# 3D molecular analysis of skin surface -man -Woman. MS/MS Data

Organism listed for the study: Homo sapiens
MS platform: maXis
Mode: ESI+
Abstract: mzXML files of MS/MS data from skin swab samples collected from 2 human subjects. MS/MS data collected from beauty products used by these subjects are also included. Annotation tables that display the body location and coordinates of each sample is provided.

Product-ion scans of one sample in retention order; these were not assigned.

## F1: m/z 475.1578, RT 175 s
ions = [(472.2032,57),(459.3037,55),(454.1160,64),(415.0395,52),(400.1287,67),(382.0644,72),(365.0595,56),(361.8163,83),(297.1544,100),(279.1398,63),(191.0758,75),(187.9995,53),(181.0494,52),(138.0927,61)]

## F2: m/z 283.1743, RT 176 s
ions = [(249.0319,38),(245.0351,59),(243.2257,43),(233.1234,54),(219.1399,39),(201.0045,100),(183.0966,45),(181.0457,46),(179.1069,35),(165.1616,46),(155.0716,33),(123.0447,94),(122.9063,36),(89.8853,42)]

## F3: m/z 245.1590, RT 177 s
ions = [(243.1251,100),(227.1200,37),(226.0957,54),(224.9273,30),(220.9848,34),(208.0985,30),(205.9599,45),(189.8101,49),(184.9457,40),(183.1317,47),(172.1042,57),(159.0690,49),(153.1524,57),(99.0494,66)]

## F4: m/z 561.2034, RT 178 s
ions = [(559.2284,73),(559.1737,100),(519.5211,87),(518.5193,93),(515.1854,79),(515.0815,84),(461.4698,79),(448.2300,73),(303.1388,80),(302.0623,89),(281.1287,79),(267.1546,73),(267.0928,80),(137.0615,82)]

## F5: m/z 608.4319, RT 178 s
ions = [(606.2343,75),(605.2490,100),(605.2147,68),(591.3461,70),(589.5311,83),(585.6436,70),(446.8493,70),(407.1457,73),(350.0678,76),(323.0462,83),(213.0740,78),(207.0670,68),(133.0872,73),(133.0635,71)]

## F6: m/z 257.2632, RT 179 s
ions = [(255.1137,57),(239.1525,83),(238.2252,57),(237.1485,56),(225.0711,77),(201.1825,71),(199.0236,61),(193.0397,84),(172.0732,63),(169.0899,74),(164.2147,63),(157.0431,100),(120.0818,59),(91.0570,51)]

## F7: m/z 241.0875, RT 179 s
ions = [(239.1203,30),(224.0221,38),(207.1362,33),(192.0903,33),(188.1506,39),(183.0652,44),(181.0472,100),(178.9374,28),(170.0567,44),(163.0773,37),(159.0649,37),(133.0844,35),(121.0719,31),(114.9723,40)]

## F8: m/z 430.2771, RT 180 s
ions = [(424.0733,20),(411.8617,20),(373.0543,20),(313.8507,22),(298.1953,28),(287.1228,24),(286.1492,21),(256.8653,21),(254.1871,24),(230.1176,28),(227.0701,20),(216.1229,100),(159.0675,22),(154.9187,33)]

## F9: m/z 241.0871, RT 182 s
ions = [(239.1267,49),(234.1376,51),(228.9452,58),(223.1284,52),(221.0452,52),(185.1091,47),(181.0840,81),(181.0450,100),(180.0893,43),(169.0646,65),(164.9862,46),(149.1317,49),(134.9943,48),(121.0632,47)]

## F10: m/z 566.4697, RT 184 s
ions = [(548.4324,39),(507.3813,37),(493.0740,42),(405.1502,46),(388.1428,38),(314.1297,43),(263.1057,45),(209.1661,38),(206.0126,47),(192.0823,45),(115.0983,45),(114.0970,100),(113.1111,41),(94.0106,39)]

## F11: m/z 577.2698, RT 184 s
ions = [(575.1787,98),(545.5007,73),(494.1704,82),(473.1495,77),(468.1034,82),(419.1194,75),(393.0189,77),(370.7716,97),(353.9179,70),(292.9687,72),(291.0883,77),(263.1186,100),(261.0474,88),(185.1200,75)]

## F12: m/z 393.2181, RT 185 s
ions = [(391.1950,43),(375.1136,46),(370.2238,41),(360.1023,40),(329.1876,45),(301.1131,40),(298.0445,42),(293.0401,40),(189.0663,47),(177.0608,44),(169.0387,40),(153.0547,48),(149.0216,100),(127.0443,49)]

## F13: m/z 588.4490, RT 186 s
ions = [(586.1710,80),(585.2940,75),(547.4960,91),(545.1473,76),(511.2024,75),(368.8124,75),(353.0237,83),(306.9207,100),(292.9958,98),(288.9669,76),(258.9778,78),(251.0786,75),(219.1324,73),(187.1097,95)]

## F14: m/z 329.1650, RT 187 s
ions = [(311.1298,44),(310.0878,53),(309.1118,100),(291.1033,47),(268.1546,39),(263.1118,58),(203.0868,39),(191.0906,37),(179.0839,54),(166.0740,40),(151.0867,38),(137.0642,42),(130.9286,38),(125.0604,37)]

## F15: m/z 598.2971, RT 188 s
ions = [(580.5085,25),(552.1049,26),(511.0623,26),(497.0710,28),(485.0383,31),(401.1625,66),(392.0840,25),(299.0928,25),(266.1091,26),(265.1048,100),(217.0839,30),(190.0659,25),(173.0603,32),(173.0276,34)]

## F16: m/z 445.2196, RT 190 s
ions = [(399.0488,78),(387.2213,73),(386.2352,83),(323.2220,73),(313.3009,83),(309.0538,78),(285.1536,100),(261.1433,93),(259.0510,66),(255.1173,69),(253.1380,73),(240.0934,78),(163.0823,75),(163.0391,85)]

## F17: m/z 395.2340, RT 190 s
ions = [(393.1860,100),(387.1195,60),(365.1145,63),(363.1401,73),(339.8099,52),(310.1812,66),(305.9763,51),(247.0118,51),(203.1718,66),(158.9943,51),(125.0203,55),(123.8483,52),(112.0889,51),(97.9912,63)]

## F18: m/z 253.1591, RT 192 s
ions = [(251.1476,49),(251.1192,100),(251.0940,52),(222.0963,55),(220.1288,48),(213.1703,60),(191.9441,49),(188.0250,48),(186.2123,61),(178.0601,45),(177.1161,47),(177.0923,49),(176.9785,49),(131.0037,60)]

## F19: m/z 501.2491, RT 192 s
ions = [(471.5186,80),(454.1864,70),(453.6734,80),(449.2554,100),(437.1288,95),(392.1945,70),(389.2407,70),(374.1659,88),(280.1727,73),(275.0342,83),(251.9714,85),(217.1661,73),(181.0479,73),(173.0800,80)]

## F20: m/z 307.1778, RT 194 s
ions = [(296.9631,79),(288.1284,78),(265.0389,71),(258.8623,93),(249.0489,100),(231.9201,72),(211.1243,66),(211.0854,76),(189.0633,71),(173.1187,72),(169.0722,97),(148.1491,90),(121.0500,88),(115.0534,95)]

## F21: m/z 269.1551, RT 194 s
ions = [(267.1522,100),(267.1158,26),(251.0910,36),(249.1431,25),(247.0589,26),(235.1341,26),(225.0687,38),(224.0876,25),(209.1169,26),(207.0732,26),(191.9828,23),(134.9664,28),(110.1092,30),(97.9696,33)]

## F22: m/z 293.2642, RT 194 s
ions = [(291.1370,62),(286.1762,75),(261.0792,87),(256.0719,71),(235.1829,66),(230.1055,72),(215.0687,85),(211.9781,75),(191.0328,68),(165.8971,77),(161.9612,59),(160.1320,100),(134.1210,77),(82.9979,82)]

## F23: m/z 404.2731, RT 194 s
ions = [(401.2621,67),(395.2268,100),(369.7794,61),(348.1020,62),(343.1214,58),(331.1185,60),(298.1954,76),(232.1322,69),(228.1839,73),(208.0794,60),(200.1879,61),(177.1109,60),(122.0327,55),(121.1025,62)]

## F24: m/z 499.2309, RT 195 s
ions = [(497.2845,58),(488.7708,100),(468.1590,66),(439.1991,63),(437.0583,83),(331.1042,57),(258.8561,72),(237.1002,58),(226.9923,80),(219.9667,55),(212.8772,83),(181.0545,92),(175.9346,77),(147.9797,60)]

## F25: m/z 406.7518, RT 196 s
ions = [(405.2514,100),(405.1900,46),(404.7415,59),(395.7286,52),(391.2101,65),(354.1648,46),(347.9167,48),(346.1559,51),(277.1370,47),(221.1457,53),(209.0317,69),(184.9358,48),(183.1058,49),(151.1186,57)]

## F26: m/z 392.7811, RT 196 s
ions = [(391.2115,54),(391.1711,34),(391.1089,39),(375.2561,34),(357.2571,34),(323.8202,36),(315.0753,34),(218.9615,33),(200.8530,33),(196.0292,33),(195.0887,43),(184.0818,40),(149.0261,100),(110.0404,36)]

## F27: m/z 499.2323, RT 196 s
ions = [(497.1756,100),(496.1831,58),(449.7073,57),(396.1335,57),(297.1556,63),(279.0319,54),(271.0529,64),(257.1081,63),(233.0430,59),(211.0668,54),(183.1194,67),(177.0998,67),(175.0807,63),(174.7991,55)]

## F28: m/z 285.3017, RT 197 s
ions = [(283.1583,100),(267.0938,54),(253.0848,87),(243.2366,86),(240.0200,52),(230.8459,48),(212.1319,60),(208.1371,47),(185.1850,48),(184.1741,49),(164.1082,58),(147.0856,70),(107.1253,54),(106.9833,57)]

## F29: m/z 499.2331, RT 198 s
ions = [(497.1724,100),(481.2492,77),(463.1441,71),(387.1593,62),(343.1086,58),(313.0831,85),(311.0023,68),(293.2377,56),(265.0878,80),(242.0959,64),(211.0812,58),(201.1267,76),(175.1175,61),(119.0835,67)]

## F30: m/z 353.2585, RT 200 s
ions = [(351.2128,100),(351.1810,87),(335.2155,37),(325.2182,39),(320.8373,52),(320.0751,47),(318.7806,51),(316.0757,42),(294.0628,49),(273.1073,40),(211.1245,58),(182.9604,50),(165.9280,44),(131.0882,59)]

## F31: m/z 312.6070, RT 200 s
ions = [(297.1465,40),(293.1562,56),(282.1648,40),(280.0764,47),(279.1355,100),(251.3056,47),(251.2331,44),(246.9590,48),(237.0420,51),(221.0600,42),(195.0888,40),(194.9998,50),(133.0758,60),(132.1081,55)]

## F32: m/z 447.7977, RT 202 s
ions = [(439.2578,100),(432.2632,70),(403.2067,59),(395.1559,64),(391.2892,89),(358.0212,73),(353.2146,70),(300.0542,70),(276.1510,69),(263.1413,56),(233.0733,78),(217.1459,81),(131.1156,59),(120.0801,73)]

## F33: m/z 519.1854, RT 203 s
ions = [(498.6619,65),(498.5064,56),(370.1249,55),(367.8622,61),(359.2425,71),(325.1039,55),(311.1748,64),(302.9810,59),(229.0841,67),(228.9696,100),(174.0661,62),(163.0472,88),(147.0472,67),(99.0422,61)]

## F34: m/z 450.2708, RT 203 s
ions = [(450.2740,100),(409.0128,32),(402.1086,36),(394.2037,34),(332.2065,41),(329.1021,37),(320.8950,32),(283.1187,41),(277.1409,40),(260.9834,34),(241.1066,35),(221.1343,44),(210.1171,49),(133.0894,79)]

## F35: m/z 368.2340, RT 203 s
ions = [(366.2077,90),(366.1484,100),(351.0792,59),(349.1948,72),(328.0813,54),(319.9511,54),(308.1530,68),(306.0086,62),(277.0779,68),(263.2416,65),(251.1232,59),(217.1139,53),(213.9532,66),(162.0553,74)]

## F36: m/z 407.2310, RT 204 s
ions = [(390.0627,77),(372.2641,85),(365.9413,68),(361.0665,74),(356.0666,82),(345.1357,79),(323.2268,61),(321.0875,66),(263.1416,100),(258.9303,82),(227.1236,90),(208.0628,71),(138.1312,65),(133.0389,84)]

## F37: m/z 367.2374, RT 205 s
ions = [(365.2259,97),(353.1327,50),(330.0629,51),(321.1195,46),(309.1669,100),(301.0928,49),(299.1934,43),(288.0818,46),(251.1273,57),(189.0200,41),(183.1007,40),(179.1083,41),(131.0520,47),(99.0461,45)]

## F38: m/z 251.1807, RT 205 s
ions = [(249.1437,49),(249.0931,89),(232.0783,41),(229.9492,100),(218.2705,67),(217.0845,54),(211.9815,52),(211.0959,57),(209.2008,72),(189.0474,64),(173.9663,69),(149.0639,62),(97.9836,100),(88.0206,51)]

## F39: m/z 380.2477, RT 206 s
ions = [(365.1194,73),(353.2411,100),(343.1202,66),(339.1951,71),(324.0786,77),(323.2231,94),(322.1472,68),(315.0159,71),(302.1260,74),(267.1169,85),(223.1747,76),(212.0162,68),(209.0771,77),(177.1140,87)]

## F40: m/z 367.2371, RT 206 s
ions = [(365.2639,74),(365.1988,94),(349.1914,82),(343.6769,72),(332.1918,80),(321.1301,100),(303.9167,74),(299.0350,100),(251.1239,87),(223.0884,76),(190.0527,98),(183.0764,80),(182.0521,87),(125.0607,83)]

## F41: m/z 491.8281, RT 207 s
ions = [(490.2375,71),(489.8147,72),(488.8155,84),(483.2753,75),(480.8025,69),(422.2651,66),(358.8276,76),(350.1141,100),(337.1459,76),(298.1685,63),(286.8201,72),(251.0600,60),(216.0011,69),(210.1141,71)]

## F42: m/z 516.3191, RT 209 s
ions = [(514.3165,44),(513.8024,100),(484.2949,45),(484.1679,45),(471.1438,40),(460.2929,50),(445.2587,41),(422.9155,44),(380.2455,52),(292.9077,45),(227.0677,51),(215.1013,48),(169.1631,45),(144.0824,47)]

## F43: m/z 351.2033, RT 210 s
ions = [(349.1916,63),(349.1580,56),(349.1208,52),(330.1641,49),(314.1159,59),(313.1645,56),(293.1359,100),(272.1484,54),(250.9339,54),(239.0901,69),(238.7641,58),(232.9341,59),(190.0335,58),(92.8989,69)]

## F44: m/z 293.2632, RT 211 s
ions = [(275.2361,20),(274.2104,15),(273.1110,18),(257.0700,17),(250.1056,21),(228.8251,28),(192.1625,15),(161.1358,21),(160.1343,100),(151.1066,18),(142.1199,16),(141.1053,20),(127.1319,17),(98.0959,18)]

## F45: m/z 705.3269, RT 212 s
ions = [(703.8233,36),(486.6845,34),(435.1769,31),(421.1621,32),(405.2990,41),(343.1087,49),(323.1462,36),(299.1281,31),(245.0464,32),(199.0612,31),(181.0510,100),(155.0678,31),(140.0508,30),(131.0520,36)]

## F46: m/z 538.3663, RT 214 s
ions = [(532.0258,97),(530.2648,93),(519.0395,89),(504.1029,84),(501.0045,89),(498.5073,98),(479.1644,95),(472.2943,100),(464.9588,98),(353.2306,93),(288.0284,92),(283.0422,84),(244.1568,95),(239.0537,97)]

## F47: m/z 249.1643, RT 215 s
ions = [(247.1239,72),(247.0879,68),(241.1014,58),(213.0789,83),(205.1264,63),(205.1036,63),(196.1057,100),(191.1057,55),(181.1306,80),(179.0132,73),(133.9752,69),(131.0844,54),(122.0621,54),(113.9640,75)]

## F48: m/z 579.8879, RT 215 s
ions = [(577.3598,100),(577.1378,58),(577.0804,68),(568.7885,79),(566.2620,69),(524.1440,60),(523.1241,66),(515.7684,66),(493.3197,62),(445.0676,62),(341.1710,58),(217.0854,73),(144.0762,88),(133.0831,64)]

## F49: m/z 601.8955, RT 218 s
ions = [(599.7123,83),(599.3810,78),(599.3275,85),(594.8785,90),(578.2005,83),(550.8296,81),(547.6725,100),(526.5029,76),(482.6835,76),(308.1339,95),(303.0763,81),(251.1247,95),(148.8560,76),(131.0710,91)]

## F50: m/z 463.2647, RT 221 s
ions = [(463.2651,52),(445.2324,54),(440.7931,72),(427.2013,53),(365.1751,51),(350.1873,100),(341.1204,59),(308.1690,57),(256.9886,53),(237.0593,49),(224.9513,53),(211.0684,49),(188.9857,57),(107.0438,52)]

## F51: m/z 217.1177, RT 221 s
ions = [(190.0870,63),(185.9372,60),(179.0826,75),(176.9549,73),(173.1392,21),(170.2218,100),(148.0742,8),(133.9294,68),(131.0483,11),(113.9643,65)]

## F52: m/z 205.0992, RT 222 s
ions = [(186.9943,44),(174.1304,26),(174.0621,47),(173.0660,31),(157.0251,40),(145.9308,100),(144.9925,39),(114.9521,38),(83.0730,56)]

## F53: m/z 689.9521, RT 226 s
ions = [(644.0828,64),(629.6813,64),(629.0074,70),(605.5704,84),(602.0306,73),(521.1713,67),(414.1348,66),(380.1402,67),(357.9306,100),(279.1410,73),(256.7310,69),(221.1421,67),(140.0708,69),(95.0504,66)]

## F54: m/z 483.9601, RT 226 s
ions = [(482.2764,93),(482.1680,57),(481.2375,45),(481.2028,49),(480.0961,48),(476.9372,100),(463.2519,42),(442.1739,42),(414.0946,52),(394.6697,52),(315.6764,41),(290.0501,45),(282.1077,40),(265.1458,41)]

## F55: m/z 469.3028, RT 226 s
ions = [(467.2656,100),(467.2015,66),(454.2426,55),(449.2437,62),(446.1072,88),(441.0699,65),(413.8153,65),(298.1645,58),(254.1353,62),(234.1432,55),(199.1191,58),(190.1204,58),(139.0496,66),(114.0963,57)]

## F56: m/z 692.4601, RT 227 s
ions = [(615.8034,95),(563.0920,70),(539.1812,75),(531.6350,81),(481.2565,68),(409.1212,75),(401.9846,84),(374.0471,77),(367.0912,68),(341.1286,74),(179.1233,68),(135.9337,68),(120.0835,93),(90.0736,100)]

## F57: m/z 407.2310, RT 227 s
ions = [(405.1905,57),(404.6900,100),(373.2470,63),(366.2415,69),(360.9525,55),(350.0467,66),(275.9456,51),(265.1069,55),(262.7955,58),(252.0912,71),(222.0397,49),(212.0530,85),(144.8874,77),(114.0857,58)]

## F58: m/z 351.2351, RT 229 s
ions = [(349.1992,100),(345.1615,80),(335.1541,57),(324.1753,69),(286.0521,80),(279.8434,59),(237.1246,55),(218.1876,61),(195.1218,69),(183.9923,54),(182.1159,59),(181.1210,61),(181.0825,57),(170.0253,78)]

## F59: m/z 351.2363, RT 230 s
ions = [(349.1965,100),(332.1593,65),(317.1809,66),(309.0722,44),(307.0919,53),(305.1180,64),(300.9546,86),(252.1359,62),(246.1155,57),(239.0405,47),(204.8344,43),(168.9218,75),(160.1327,52),(154.0824,55)]

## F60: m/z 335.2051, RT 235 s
ions = [(333.1754,67),(296.8374,100),(288.0957,67),(277.1411,86),(268.9086,80),(255.9803,98),(250.0868,75),(204.0779,61),(201.0675,82),(199.1395,82),(190.1293,98),(189.1264,92),(131.0377,90),(75.9898,61)]

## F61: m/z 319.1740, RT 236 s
ions = [(317.1245,55),(287.0631,8),(281.0736,75),(279.0756,47),(278.0660,75),(275.8838,55),(269.1404,82),(269.0522,68),(230.8401,67),(216.7532,37),(193.0846,55),(181.0571,100),(164.9502,85),(132.9671,67)]

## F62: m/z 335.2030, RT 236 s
ions = [(333.1209,100),(318.8884,74),(304.1081,77),(297.1632,85),(291.2283,74),(248.1335,59),(235.0889,73),(234.0802,70),(209.1518,70),(177.8135,76),(174.9989,71),(171.9015,79),(163.0697,76),(131.0453,61)]

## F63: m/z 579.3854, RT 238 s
ions = [(577.3958,55),(577.3367,77),(513.9756,56),(421.1264,55),(416.1230,100),(365.1316,60),(339.0967,74),(321.1413,55),(277.0582,54),(265.1577,55),(252.1710,60),(243.1406,66),(122.9970,59),(104.9610,56)]

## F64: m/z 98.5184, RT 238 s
ions = [(89.9965,69),(89.5083,100)]

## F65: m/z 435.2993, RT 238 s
ions = [(433.7886,84),(433.2545,100),(424.2191,75),(383.0841,81),(364.9910,70),(341.1628,68),(341.0966,81),(336.7558,75),(288.9338,68),(265.1628,70),(245.1242,94),(221.1311,67),(203.1551,67),(181.0544,75)]

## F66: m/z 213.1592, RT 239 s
ions = [(211.1331,70),(199.8053,43),(197.0864,100),(183.0894,81),(175.1409,74),(170.1266,49),(157.1230,79),(143.9933,75),(135.1209,89),(116.0732,87),(103.0656,79)]

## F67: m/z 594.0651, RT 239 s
ions = [(591.3056,94),(579.2137,71),(521.2864,74),(507.8002,83),(386.2175,73),(373.9017,80),(369.0351,100),(358.0634,71),(327.0444,89),(287.1808,90),(173.0851,83),(167.1114,87),(165.0574,71),(144.0841,84)]

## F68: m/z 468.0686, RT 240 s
ions = [(466.1589,81),(443.2422,86),(397.0457,85),(317.1206,83),(309.1448,100),(265.1689,100),(251.9874,92),(221.1426,90),(199.1223,85),(198.1295,98),(195.9816,86),(146.0972,85),(121.0648,86),(117.9629,97)]

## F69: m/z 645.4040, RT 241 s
ions = [(643.7241,100),(643.4230,63),(643.3745,69),(643.2816,52),(638.0338,76),(613.2084,68),(567.3600,52),(535.3310,65),(403.2430,76),(387.1407,55),(357.0962,52),(279.8468,62),(273.9796,55),(181.0515,51)]

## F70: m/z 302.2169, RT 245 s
ions = [(285.1870,26),(284.1868,100),(276.8593,17),(275.1536,19),(263.0364,18),(256.1934,36),(238.1801,18),(226.8785,18),(214.1478,18),(198.0653,18),(181.0677,20),(139.8147,24),(125.9628,20),(107.0814,17)]

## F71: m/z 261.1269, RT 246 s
ions = [(246.0846,100),(243.7677,80),(223.0467,71),(222.0404,52),(203.9301,65),(199.0916,74),(187.0769,74),(187.0279,86),(186.0167,66),(142.0825,54),(104.9528,52),(101.9436,86),(80.0902,89),(79.9443,58)]

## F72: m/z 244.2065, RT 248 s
ions = [(229.2166,46),(228.1785,49),(227.1847,63),(226.1804,100),(226.1033,85),(218.8588,56),(208.1678,49),(205.1340,51),(201.1354,69),(188.1318,57),(181.0492,65),(171.0235,59),(125.0958,66),(97.0653,59)]

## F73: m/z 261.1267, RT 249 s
ions = [(259.0813,93),(239.2937,96),(225.1472,100),(219.0211,78),(218.8238,53),(216.0657,36),(215.0695,67)]

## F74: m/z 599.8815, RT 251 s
ions = [(597.3075,44),(588.7985,45),(573.3065,44),(550.2270,45),(513.6653,46),(501.7752,46),(451.2684,55),(397.8880,46),(368.9749,46),(350.1787,44),(323.8647,100),(280.1674,62),(254.1470,59),(250.8241,46)]

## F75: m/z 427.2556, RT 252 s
ions = [(416.1071,60),(411.2103,75),(409.2516,73),(355.6658,100),(352.9317,65),(339.1996,59),(338.9871,57),(307.1449,73),(295.2182,57),(279.1323,68),(225.0036,65),(221.1195,67),(156.9512,59),(155.0698,90)]

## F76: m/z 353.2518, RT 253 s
ions = [(351.2974,64),(351.2157,100),(351.1843,50),(325.0507,47),(319.1833,46),(291.1093,60),(289.8783,58),(272.9469,48),(267.1593,62),(243.1190,60),(226.1570,51),(225.1169,69),(183.1542,48),(143.1114,46)]

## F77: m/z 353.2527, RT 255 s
ions = [(351.2093,100),(337.1946,55),(335.2058,71),(295.2010,66),(295.0574,66),(276.2044,45),(235.9836,53),(226.9957,59),(226.7888,43),(192.0740,59),(158.9643,47),(119.0852,43),(93.9695,57),(78.8999,71)]

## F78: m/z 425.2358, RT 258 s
ions = [(423.2379,70),(423.2145,100),(417.7162,43),(400.0818,46),(368.0275,44),(347.6921,51),(339.1999,42),(333.1656,44),(331.2289,44),(324.1405,46),(281.1573,43),(275.1212,42),(188.1046,41),(172.9049,54)]

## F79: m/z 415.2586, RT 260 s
ions = [(413.3680,39),(413.2689,100),(413.2264,60),(386.8481,47),(381.2447,39),(380.2275,43),(374.1642,43),(358.8327,39),(227.1280,39),(221.1610,45),(200.1518,38),(191.0662,57),(189.1047,43),(181.0455,44)]

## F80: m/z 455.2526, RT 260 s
ions = [(453.5282,100),(453.2358,54),(453.1780,58),(389.1213,53),(361.9835,56),(349.8659,64),(338.0281,56),(319.8914,56),(319.3969,63),(309.1605,53),(211.0844,53),(197.1371,53),(121.0322,53),(97.9929,53)]

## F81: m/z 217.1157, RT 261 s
ions = [(215.0934,65),(194.9389,100),(121.0607,75)]

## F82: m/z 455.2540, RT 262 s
ions = [(413.2667,98),(410.3916,92),(399.2422,92),(333.1617,75),(332.4067,81),(329.1714,73),(313.1758,100),(267.1334,94),(256.9363,73),(249.1690,83),(227.1337,69),(226.9508,94),(171.1380,77),(131.0059,69)]

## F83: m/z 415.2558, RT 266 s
ions = [(413.2643,100),(381.1948,56),(379.2548,61),(377.2193,52),(371.7361,64),(326.8476,49),(324.8577,56),(261.0838,57),(235.1443,54),(234.9460,56),(222.0855,57),(177.0532,52),(150.9818,51),(113.0219,56)]

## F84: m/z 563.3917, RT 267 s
ions = [(550.6897,67),(545.7188,75),(541.4600,83),(510.0060,72),(467.7796,75),(408.2306,75),(375.7444,100),(347.9522,76),(276.1456,66),(210.1231,68),(209.0860,78),(195.9685,70),(177.1167,68),(175.0941,71)]

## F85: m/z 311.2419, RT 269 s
ions = [(309.1365,78),(293.2158,68),(277.1749,87),(271.2605,70),(255.1411,72),(221.0371,85),(214.8917,70),(211.1685,87),(205.0147,68),(195.1447,70),(186.0718,77),(183.0901,100),(135.0035,93),(123.0790,80)]

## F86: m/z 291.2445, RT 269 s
ions = [(289.1351,52),(277.2246,44),(273.2184,100),(271.1196,41),(254.2203,47),(253.1997,43),(237.1380,50),(232.1485,52),(182.1060,45),(160.1356,51),(144.0966,42),(117.9958,43),(112.1163,47),(112.0489,40)]

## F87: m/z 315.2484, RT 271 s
ions = [(313.2151,63),(313.1271,61),(298.9743,74),(295.2325,57),(284.1652,81),(276.8172,59),(271.1949,74),(271.1523,81),(261.8947,100),(255.1062,80),(217.0702,83),(209.0487,85),(191.2018,39),(149.0978,74)]

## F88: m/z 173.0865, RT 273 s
ions = [(171.0679,87),(165.0271,68),(156.0975,70),(155.0824,89),(146.0809,70),(142.0401,100),(133.9304,60),(132.0946,51),(132.0050,77),(111.0442,91),(110.1027,60),(98.0579,58)]

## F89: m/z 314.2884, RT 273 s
ions = [(304.7750,54),(286.0800,71),(283.6955,58),(278.2439,56),(260.1616,44),(253.1899,39),(236.0756,78),(214.9177,63),(193.9928,100),(155.1443,49),(150.1052,73),(135.0010,25),(132.9627,61),(108.0888,47)]

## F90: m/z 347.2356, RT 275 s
ions = [(345.1737,66),(328.2085,58),(326.9588,74),(319.2192,78),(309.8012,66),(293.9856,63),(287.1119,100),(258.9787,65),(244.9284,74),(219.0975,83),(161.0611,83),(160.1382,74),(149.0959,66),(115.8485,69)]

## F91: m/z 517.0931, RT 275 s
ions = [(515.2630,74),(486.7220,92),(472.2482,68),(437.1277,69),(390.6971,87),(384.3593,100),(328.2085,89),(298.1935,76),(279.8411,95),(265.1568,82),(235.9992,71),(205.8844,68),(190.0143,69),(148.0499,68)]
